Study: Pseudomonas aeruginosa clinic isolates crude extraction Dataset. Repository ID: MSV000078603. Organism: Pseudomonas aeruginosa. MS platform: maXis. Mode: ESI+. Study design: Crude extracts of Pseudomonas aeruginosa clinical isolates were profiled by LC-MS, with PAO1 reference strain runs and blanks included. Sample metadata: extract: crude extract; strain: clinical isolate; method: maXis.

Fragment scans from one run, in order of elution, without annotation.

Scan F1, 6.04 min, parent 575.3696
strong (>30%): 288.1880 289.1895
medium (5-30%): 272.7401 273.2023 304.0791 322.2040 339.1592 357.2161 380.8440 389.8517 392.3298 424.3252 426.7214 433.1884 440.8058 445.3191 449.8258 472.9855 475.7581 480.3810 515.2579 527.1779

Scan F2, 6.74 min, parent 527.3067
strong (>30%): 357.1778 381.2515 527.3049
medium (5-30%): 153.1242 159.0634 169.0404 186.2416 187.0515 211.1250 212.1264 242.1482 260.1501 270.1741 332.8898 358.1817 382.2577 409.2122 457.3237
weak (<5%): 128.8402 199.0917 258.1552 504.2644

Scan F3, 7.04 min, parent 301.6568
strong (>30%): 145.0978 153.1219 166.9968 167.0344 167.0714 185.0140 185.0808 200.2244 203.0148 207.8985 209.0809 210.0810 211.0595 227.0880 231.9262 232.9239 236.9206 251.9515 263.1035 275.0774 277.3351 299.2112

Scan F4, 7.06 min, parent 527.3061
strong (>30%): 211.1225 381.2509 527.3034
medium (5-30%): 76.0742 212.0894 232.0595 244.1607 270.1754 293.1561 331.0506 334.8469 343.0311 357.1802 386.8100 416.6695 457.8258 484.2871 506.8046 507.2925 509.3039 511.3205 525.3286

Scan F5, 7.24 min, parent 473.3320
strong (>30%): 473.3326
medium (5-30%): 165.0822 201.0668 204.1045 211.0826 229.1689 234.9287 241.1058 266.0250 278.1241 284.8550 298.8986 329.1363 333.9848 337.0854 351.1277 366.1261 393.1733 405.1544 430.8319 454.1857 471.2999

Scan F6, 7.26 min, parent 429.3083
strong (>30%): 429.3073
medium (5-30%): 58.9899 98.9925 115.9624 124.9906 149.0561 158.9706 171.0671 209.0796 227.0210 261.8789 275.8631 288.1923 292.8940 306.3482 311.1819 311.2826 312.2824 334.8396 360.8927 368.0315 379.4401

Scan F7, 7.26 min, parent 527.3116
strong (>30%): 509.3025 510.3085
medium (5-30%): 164.0641 242.0704 245.1687 313.0849 316.0499 330.0958 351.8705 357.1805 378.3638 381.2788 385.1844 411.1958 418.1446 462.6562 466.1324 492.8286 505.4174 511.3099 512.3257 527.3083

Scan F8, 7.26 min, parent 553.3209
strong (>30%): 357.1819 407.2643 553.3209
medium (5-30%): 169.0470 181.9882 211.1245 298.8883 358.1770 359.8506 362.7277 377.1808 383.1959 395.2348 408.2674 413.2417 488.0800 508.8261 535.3154 536.3255 537.3203 546.7753 551.3484

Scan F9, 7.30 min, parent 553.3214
strong (>30%): 211.1245 357.1765 407.2657 553.3195
medium (5-30%): 195.8300 213.1161 221.0815 230.1063 288.1645 293.8888 358.1889 407.1901 407.4036 408.2653 408.2993 421.2538 434.6592 437.2091 440.2547 504.1796 535.3062 551.3378

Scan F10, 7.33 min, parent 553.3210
strong (>30%): 553.3199
medium (5-30%): 181.0422 211.1257 240.1339 254.1505 263.0358 270.1757 352.0489 352.0825 357.1829 360.1978 407.2652 408.2697 413.8444 431.2696 439.2381 441.8127 448.7971 451.4768 501.5836 535.3187 551.3026

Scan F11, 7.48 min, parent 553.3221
strong (>30%): 211.1251 313.0889 314.0876 357.1753 385.2030 407.2600 409.2831 411.2002 423.1926 537.3348
medium (5-30%): 185.1033 187.0487 226.8862 250.9485 282.2425 306.8671 410.2792 413.2092 467.2410 535.3206 538.3596 551.3546

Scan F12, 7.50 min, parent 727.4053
strong (>30%): 727.4058
medium (5-30%): 117.9025 236.1559 261.2645 311.3082 315.0941 316.1029 345.0048 358.1622 424.1450 435.3008 446.8356 447.9631 453.2748 479.2656 489.2980 531.2627 532.2666 540.3803 567.3555 598.3353 602.7270
